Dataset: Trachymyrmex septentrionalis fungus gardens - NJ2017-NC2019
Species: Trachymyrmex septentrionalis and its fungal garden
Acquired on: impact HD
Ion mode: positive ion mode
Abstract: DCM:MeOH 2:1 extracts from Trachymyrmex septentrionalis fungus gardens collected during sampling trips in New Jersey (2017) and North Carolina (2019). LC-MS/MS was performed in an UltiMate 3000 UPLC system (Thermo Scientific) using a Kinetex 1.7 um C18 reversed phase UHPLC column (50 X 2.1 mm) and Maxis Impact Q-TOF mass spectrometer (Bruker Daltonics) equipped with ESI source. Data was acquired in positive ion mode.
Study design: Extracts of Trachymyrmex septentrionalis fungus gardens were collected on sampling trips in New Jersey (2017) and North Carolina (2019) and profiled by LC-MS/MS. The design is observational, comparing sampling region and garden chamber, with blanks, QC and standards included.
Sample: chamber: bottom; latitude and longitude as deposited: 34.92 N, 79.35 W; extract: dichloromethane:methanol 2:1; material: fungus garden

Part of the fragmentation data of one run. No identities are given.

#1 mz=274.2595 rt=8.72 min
mz,intensity
274.261,100
256.248,13
106.055,12
88.039,10
254.233,10
257.256,6
100.043,5

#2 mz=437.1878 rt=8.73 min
mz,intensity
437.187,100
435.222,9
267.104,8
237.092,8
100.081,6
435.272,6
251.071,6
235.118,5
296.320,5
209.060,5
398.201,5
435.159,5
193.063,5
179.043,4

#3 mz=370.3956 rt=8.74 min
mz,intensity
370.395,100
368.414,27
352.382,26
179.082,5
353.388,5

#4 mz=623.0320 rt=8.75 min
mz,intensity
623.032,100
540.003,98
477.985,43
558.015,31
475.993,23
455.980,20
393.964,19
331.942,18
415.969,15
541.008,13
413.971,13
351.950,12
289.929,8
395.961,8
478.982,6
269.921,5
457.983,5
353.942,5
290.909,5
416.960,4
125.962,4
329.947,4

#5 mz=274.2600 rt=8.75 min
mz,intensity
274.259,100
256.248,14
106.053,10
212.218,10
230.232,8
230.121,7
254.229,6
70.025,4
100.045,4

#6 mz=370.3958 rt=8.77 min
mz,intensity
370.395,100
352.381,23
368.416,15
353.389,11

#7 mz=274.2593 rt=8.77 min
mz,intensity
274.259,100
256.247,15
254.228,12
106.053,7
100.043,6
212.218,6
88.040,5
102.061,4
148.059,4

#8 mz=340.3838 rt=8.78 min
mz,intensity
340.383,100
256.247,15
338.274,10
296.316,7
257.250,4

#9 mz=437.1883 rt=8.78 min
mz,intensity
437.189,100
435.268,9
435.220,7
377.187,7
195.077,7
307.136,5
209.056,5

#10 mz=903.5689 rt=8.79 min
mz,intensity
903.567,100
520.243,60
606.283,60
661.303,31
575.264,30
607.287,24
519.237,23
886.566,21
521.246,20
885.557,16
460.222,16
548.276,13
492.246,12
887.567,12
593.278,11
635.286,11
662.306,10
515.243,10
505.223,8
547.270,8
576.269,7
608.287,7

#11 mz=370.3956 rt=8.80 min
mz,intensity
370.396,100
352.386,30
368.414,27
353.384,6
197.066,5
284.998,5

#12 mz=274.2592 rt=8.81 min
mz,intensity
274.259,100
256.245,16
254.231,15
88.043,8
100.042,6
272.241,6
106.052,4

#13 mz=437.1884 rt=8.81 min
mz,intensity
437.187,100
100.080,10
303.111,9
435.219,6
237.094,6
399.208,6
114.096,5
435.315,5
307.140,5
434.259,4

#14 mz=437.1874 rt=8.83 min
mz,intensity
437.187,100
193.060,5
253.122,5
379.159,4
100.079,4

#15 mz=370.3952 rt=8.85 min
mz,intensity
370.397,100
368.418,28
352.387,23
85.065,6
181.061,6
353.391,5

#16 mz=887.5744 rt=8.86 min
mz,intensity
887.575,100
591.261,5
885.552,4
609.269,3
592.265,3
827.536,3
515.241,2
516.247,2
593.262,2
610.281,2
575.264,1
829.552,1
608.268,1
531.239,1
828.557,1

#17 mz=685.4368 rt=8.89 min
mz,intensity
685.437,100
666.628,11
282.264,9
683.570,6
300.277,6
237.092,4
683.641,4
359.019,4
683.467,4
265.099,3
283.264,3
195.076,3
207.079,3
431.090,3

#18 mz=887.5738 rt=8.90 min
mz,intensity
887.573,100
575.265,4
593.275,4
827.556,3
592.261,3
591.259,3
828.552,2
609.272,2
515.240,2
870.573,1
869.571,1
533.258,1
885.563,1
610.273,1
576.270,1
532.251,1
829.550,1
473.232,1
594.264,1

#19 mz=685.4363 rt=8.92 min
mz,intensity
685.435,100
300.277,6
282.261,5
683.558,5
683.625,4
239.074,3
666.655,3

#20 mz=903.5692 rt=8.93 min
mz,intensity
903.569,100
661.303,55
520.244,52
575.265,47
606.284,45
662.306,24
576.268,19
521.250,18
515.242,16
886.563,16
607.286,16
519.237,16
492.247,13
460.221,11
593.275,11
548.276,10
885.562,8
635.288,7
887.567,7
547.270,6
663.315,5
516.243,5

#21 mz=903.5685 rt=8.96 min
mz,intensity
903.568,100
661.302,67
575.264,52
520.244,48
606.284,41
662.307,29
576.270,19
515.240,18
607.287,16
886.564,16
492.248,13
519.238,13
521.247,12
593.275,10
548.275,10
460.221,8
635.289,8
887.566,7
885.563,7
663.309,6
547.271,6
516.246,6

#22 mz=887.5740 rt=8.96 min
mz,intensity
887.573,100
827.554,3
515.244,2
828.562,2
609.267,2
593.274,2
575.260,2
592.258,1
576.270,1
885.553,1
591.258,1
869.566,1
610.272,1
855.548,1
533.258,1
718.626,1
473.227,1
594.291,1
811.541,1
608.258,1

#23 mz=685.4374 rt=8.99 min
mz,intensity
685.436,100
282.266,6
683.625,5
666.638,5
683.452,5
300.275,4
683.595,4
109.074,3
667.639,3

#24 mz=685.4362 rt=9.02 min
mz,intensity
685.436,100
282.263,8
683.617,6
265.240,6
683.399,5
683.541,4
666.638,4
300.282,4
318.296,4
123.010,4
279.114,3
667.652,3

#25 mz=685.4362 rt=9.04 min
mz,intensity
685.436,100
282.266,10
667.646,9
683.624,8
300.277,7
666.643,6
668.647,4
683.584,3

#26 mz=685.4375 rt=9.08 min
mz,intensity
685.435,100
300.278,12
666.641,12
282.267,9
264.252,8
265.239,6
667.654,4
683.447,3
683.556,3
683.645,3
682.568,3
483.194,3
683.371,3

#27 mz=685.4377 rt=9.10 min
mz,intensity
685.436,100
666.638,15
282.265,14
264.253,11
683.604,6
667.644,6
300.274,5
283.269,5
683.430,4
265.255,4
648.620,4
307.134,3
305.227,3

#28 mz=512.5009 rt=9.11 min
mz,intensity
283.249,100
256.247,90
512.503,58
509.547,53
284.251,23
510.554,21
257.252,18
228.215,11
311.284,9
274.259,7
107.936,6
408.784,6
509.264,5
510.204,5
123.009,5

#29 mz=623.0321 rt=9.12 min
mz,intensity
623.032,100
540.003,88
558.014,31
477.985,31
475.990,21
393.963,15
455.985,13
413.969,13
415.966,10
331.943,9
541.007,8
457.983,5
289.931,5
291.924,4
269.924,4

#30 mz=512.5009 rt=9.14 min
mz,intensity
256.247,100
283.248,99
512.500,70
509.542,59
510.551,21
510.494,14
257.251,10
311.282,9
284.251,9
228.210,8
179.044,7
209.056,7
254.268,7
123.011,7
296.313,6

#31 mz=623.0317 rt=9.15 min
mz,intensity
623.032,100
540.004,86
558.014,34
477.985,34
475.988,17
455.983,16
393.963,16
413.971,14
415.967,13
541.006,10
331.944,8
351.953,6
287.933,6
395.961,5
457.976,4
289.930,4
333.937,4
559.020,4
329.948,4
352.935,4

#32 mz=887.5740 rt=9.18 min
mz,intensity
887.573,100
575.264,14
885.560,10
576.266,5
515.244,4
827.557,3
516.241,3
828.561,2
547.270,1
869.559,1
593.276,1
577.268,1
473.230,1
459.217,1
487.252,1
870.575,1
594.279,1
533.252,1
517.256,1

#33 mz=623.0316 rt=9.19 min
mz,intensity
623.031,100
540.004,93
477.985,36
558.016,29
475.989,20
393.963,19
413.970,15
455.981,14
415.966,13
331.944,12
541.007,9
351.951,9
457.979,5
289.930,5
478.980,4
290.914,4
329.948,4
559.016,4

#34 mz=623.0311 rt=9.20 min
mz,intensity
623.031,100
540.004,83
477.985,29
558.015,24
393.963,21
455.983,15
475.989,15
415.967,13
413.970,13
541.006,10
331.943,9
351.950,8
457.980,6
289.931,5
353.946,4
478.985,4

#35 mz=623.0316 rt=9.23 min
mz,intensity
623.032,100
540.004,96
477.986,36
558.015,33
475.988,22
393.962,18
455.982,16
331.942,13
413.970,11
415.966,11
541.006,10
351.950,6
457.981,5
289.928,5
269.922,5
290.913,4
411.973,4
559.019,4
353.947,4
373.955,4
395.959,4

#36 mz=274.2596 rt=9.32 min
mz,intensity
274.259,100
256.247,24
106.055,13
88.040,9
257.251,8
230.121,6
230.230,5
212.220,5
70.027,5
100.042,5
254.231,5

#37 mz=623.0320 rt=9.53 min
mz,intensity
623.032,100
540.003,80
477.984,29
558.014,27
475.989,17
393.962,17
455.982,15
413.971,10
541.006,10
415.966,10
331.943,10
351.950,8
457.979,5
289.928,4
353.947,4

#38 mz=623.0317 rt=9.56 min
mz,intensity
623.031,100
540.004,80
477.985,31
558.015,25
393.963,17
455.981,16
475.990,16
413.970,10
415.966,9
331.943,9
541.004,8
351.951,7
289.931,6
457.978,5
395.959,4
353.946,4

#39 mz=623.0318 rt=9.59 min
mz,intensity
623.032,100
540.004,83
477.985,31
558.015,26
475.989,19
393.963,19
455.983,15
413.970,11
415.966,10
331.943,10
541.008,9
351.950,6
289.931,6
457.979,6
269.922,4
559.018,4
478.986,4

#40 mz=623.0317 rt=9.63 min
mz,intensity
623.031,100
540.004,86
477.985,35
558.016,27
393.964,21
475.989,19
455.982,19
413.970,14
415.965,12
331.943,11
541.007,9
457.978,6
351.950,6
289.930,6
287.933,5
373.956,4
353.946,4
125.962,4
290.914,4
329.946,4
478.980,4
309.939,4

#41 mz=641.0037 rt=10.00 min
mz,intensity
602.027,100
622.028,27
